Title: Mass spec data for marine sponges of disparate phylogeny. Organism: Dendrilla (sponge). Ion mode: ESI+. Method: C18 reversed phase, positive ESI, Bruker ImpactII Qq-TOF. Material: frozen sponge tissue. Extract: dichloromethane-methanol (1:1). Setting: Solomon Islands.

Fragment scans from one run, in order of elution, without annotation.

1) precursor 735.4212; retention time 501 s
- LARGE (above 20% of base peak): 206.0442 224.0547
- MEDIUM (5-20%): 163.1472 178.0490 180.0649 225.0581 388.2111
- SMALL (below 5%): 164.1515 179.0525 207.0476 226.0583 333.2056 344.2227 348.2161 370.2004 389.2146

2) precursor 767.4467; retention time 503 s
- LARGE (above 20% of base peak): 196.0822 206.0447 224.0553 348.2172 388.2118
- MEDIUM (5-20%): 163.1475 178.0493 180.0645 225.0587 346.2387 349.2217 389.2170 420.2374
- SMALL (below 5%): 207.0487

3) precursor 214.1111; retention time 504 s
- LARGE (above 20% of base peak): 99.0438 214.1123
- MEDIUM (5-20%): 87.0263 89.0155 100.0471 140.0979 178.0835 182.0992 210.1304
- SMALL (below 5%): 79.0537 81.0700 85.0103 91.0542 93.0692 96.0808 105.0692 107.0859 110.0959 127.0446 132.0853 134.0964 140.0530 146.0967 148.1118 164.0856 176.1436 179.0817 207.1857

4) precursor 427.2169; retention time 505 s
- LARGE (above 20% of base peak): 99.0437 243.1619 329.1808 427.2179
- MEDIUM (5-20%): 87.0260 100.0471 245.1591 293.2045 330.1839 331.1780
- SMALL (below 5%): 99.1193 110.0961 176.1431 190.1588 193.1694 205.1696 207.1852 233.1647 244.1652 250.1623 332.1811 341.1986 343.1962

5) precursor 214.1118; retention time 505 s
- LARGE (above 20% of base peak): 99.0437 214.1120
- MEDIUM (5-20%): 87.0260 89.0152 100.0473 140.0976 178.0836 182.0992 210.1304
- SMALL (below 5%): 79.0539 81.0694 85.0104 91.0123 91.0538 93.0694 95.0849 96.0801 105.0692 107.0853 108.0802 110.0958 117.0686 127.0451 132.0858 134.0959 140.0521 146.0969 148.1115 160.0957 164.0856 168.0831 176.1424 179.0822 183.1026 196.1154 207.1849

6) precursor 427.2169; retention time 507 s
- LARGE (above 20% of base peak): 99.0438 243.1620 329.1811 427.2183
- MEDIUM (5-20%): 87.0261 100.0471 245.1593 293.2047 330.1844 331.1781
- SMALL (below 5%): 99.1193 110.0961 176.1429 190.1588 193.1698 205.1698 207.1850 233.1646 244.1652 250.1626 294.2086 332.1816 341.1989 343.1971

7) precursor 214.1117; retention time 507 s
- LARGE (above 20% of base peak): 99.0437 214.1123
- MEDIUM (5-20%): 81.0694 87.0261 89.0150 100.0471 140.0976 178.0829 182.0997 210.1308
- SMALL (below 5%): 79.0541 85.0105 91.0126 91.0541 93.0694 96.0806 97.0878 105.0695 107.0852 110.0961 120.0802 127.0444 132.0853 134.0963 140.0525 146.0975 148.1117 159.1166 160.0948 164.0859 176.1431 179.0818 183.1034 196.1165 207.1849 211.1328

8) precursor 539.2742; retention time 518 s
- LARGE (above 20% of base peak): 184.0731 537.2961 539.2748
- MEDIUM (5-20%): 99.0440 163.1475 174.0544 176.0699 177.1635 491.2893 508.2389 536.2499 537.2520
- SMALL (below 5%): 257.1892

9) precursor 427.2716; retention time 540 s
- LARGE (above 20% of base peak): 99.0436 206.0439 329.2348 427.2724
- MEDIUM (5-20%): 100.0473 163.1468 178.0494 224.0551 262.2157 266.0643 298.1927 330.2382 331.2314 370.2018
- SMALL (below 5%): 232.0603

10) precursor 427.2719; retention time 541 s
- LARGE (above 20% of base peak): 99.0437 329.2350 427.2717
- MEDIUM (5-20%): 100.0468 163.1470 178.0490 206.0442 224.0551 262.2162 298.1927 330.2383 331.2321 370.2013
- SMALL (below 5%): 266.0650 300.1896

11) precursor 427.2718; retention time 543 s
- LARGE (above 20% of base peak): 99.0438 178.0496 206.0440 329.2350 370.2003 427.2714
- MEDIUM (5-20%): 100.0465 163.1475 224.0547 262.2167 266.0668 298.1929 330.2379 331.2333
- SMALL (below 5%): 121.1001 293.2576

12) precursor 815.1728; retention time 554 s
- LARGE (above 20% of base peak): 189.1632 386.2321 387.2356
- SMALL (below 5%): 119.0851 133.1003 190.1664 198.0752 224.0911 388.2383

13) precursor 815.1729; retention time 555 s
- LARGE (above 20% of base peak): 189.1634 386.2325 387.2358
- MEDIUM (5-20%): 119.0852
- SMALL (below 5%): 133.1009 190.1670 198.0763 224.0917 388.2390

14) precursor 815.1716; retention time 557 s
- LARGE (above 20% of base peak): 189.1632 386.2320 387.2354
- SMALL (below 5%): 119.0853 133.1007 190.1665 198.0753 224.0914 388.2391

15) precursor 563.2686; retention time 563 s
- LARGE (above 20% of base peak): 113.0592 134.0957 274.1433
- MEDIUM (5-20%): 104.1066 184.0732 275.1468
- SMALL (below 5%): 114.0625

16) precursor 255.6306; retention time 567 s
- LARGE (above 20% of base peak): 98.0055 99.0438 129.0475
- MEDIUM (5-20%): 86.0057 100.0471 105.0693 119.0846 199.1175
- SMALL (below 5%): 192.1121

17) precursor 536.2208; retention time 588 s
- LARGE (above 20% of base peak): 113.0593 422.1956
- MEDIUM (5-20%): 114.0625 160.0755 184.0725 261.1113 423.1985 501.2757 520.2900 534.2343

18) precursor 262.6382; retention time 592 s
- LARGE (above 20% of base peak): 99.0438 199.1198
- MEDIUM (5-20%): 98.0057 100.0475 129.0484 200.1190

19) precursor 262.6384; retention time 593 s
- LARGE (above 20% of base peak): 99.0438 199.1195
- MEDIUM (5-20%): 93.0694 98.0055 100.0476 129.0477 200.1185
- SMALL (below 5%): 69.0700 91.0541 95.0848 105.0695 109.0646 116.0904 119.0844

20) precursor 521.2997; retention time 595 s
- LARGE (above 20% of base peak): 99.0437 184.0728 298.1927 426.2335
- MEDIUM (5-20%): 86.0961 124.9995 185.0761 262.2163 396.2295
- SMALL (below 5%): 100.0470 104.1070 109.1009 110.0959 119.0852 121.1001 160.0752 234.2213 270.1978 299.1966 300.1906 368.2347 427.2371 428.2316 440.2495 489.2740 490.2788

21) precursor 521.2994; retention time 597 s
- LARGE (above 20% of base peak): 99.0437 184.0728 262.2162 298.1929 426.2340
- MEDIUM (5-20%): 124.9994 270.1978 396.2299 428.2316
- SMALL (below 5%): 86.0962 95.0853 96.0806 100.0472 104.1065 109.1010 110.0964 119.0853 121.1006 122.0959 132.0572 147.1165 160.0754 185.0762 203.1792 234.2214 263.2195 299.1965 300.1908 360.2534 368.2349 390.2587 427.2376 440.2496 489.2753 490.2795

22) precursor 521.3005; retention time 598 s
- LARGE (above 20% of base peak): 99.0437 184.0728 262.2159 298.1926 426.2337
- MEDIUM (5-20%): 270.1980 396.2299 428.2312
- SMALL (below 5%): 86.0963 95.0852 96.0807 100.0475 109.1007 110.0964 119.0850 121.1010 122.0963 124.9996 132.0572 133.1006 160.0753 185.0765 203.1791 234.2217 299.1954 300.1898 360.2525 368.2347 390.2564 427.2372 440.2496 489.2754

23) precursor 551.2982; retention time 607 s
- LARGE (above 20% of base peak): 445.2847 548.2509 549.2958
- MEDIUM (5-20%): 187.0862 446.2887 549.2536 551.3012
- SMALL (below 5%): 160.0752 163.1488 225.1007 253.0967 447.2917 487.2953 488.3010 489.2752 490.2775 507.2859 508.2897

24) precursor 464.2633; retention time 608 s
- LARGE (above 20% of base peak): 464.2648
- MEDIUM (5-20%): 99.0449 144.0660 258.1272 276.1464 368.2469
- SMALL (below 5%): 116.0705 163.1482 418.2590

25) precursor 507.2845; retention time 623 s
- LARGE (above 20% of base peak): 160.0754 184.0730 507.2847
- MEDIUM (5-20%): 104.1064 119.0849 161.0787 168.0777 505.2705
- SMALL (below 5%): 124.9989 149.1319 317.1136

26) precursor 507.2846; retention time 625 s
- LARGE (above 20% of base peak): 160.0752 184.0729 507.2854
- MEDIUM (5-20%): 104.1069 161.0788 168.0778 505.2703
- SMALL (below 5%): 119.0852 124.9999 149.1316

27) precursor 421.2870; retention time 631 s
- LARGE (above 20% of base peak): 421.2864
- MEDIUM (5-20%): 91.0544 105.0689 107.0851 109.0654 109.1007 119.0849 143.0620 147.0798 163.1477

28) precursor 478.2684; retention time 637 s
- LARGE (above 20% of base peak): 298.2372 478.2696

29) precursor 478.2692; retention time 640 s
- LARGE (above 20% of base peak): 298.2372 478.2691
- SMALL (below 5%): 100.1121

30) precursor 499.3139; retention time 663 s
- LARGE (above 20% of base peak): 498.2453 499.3138
- MEDIUM (5-20%): 499.2509
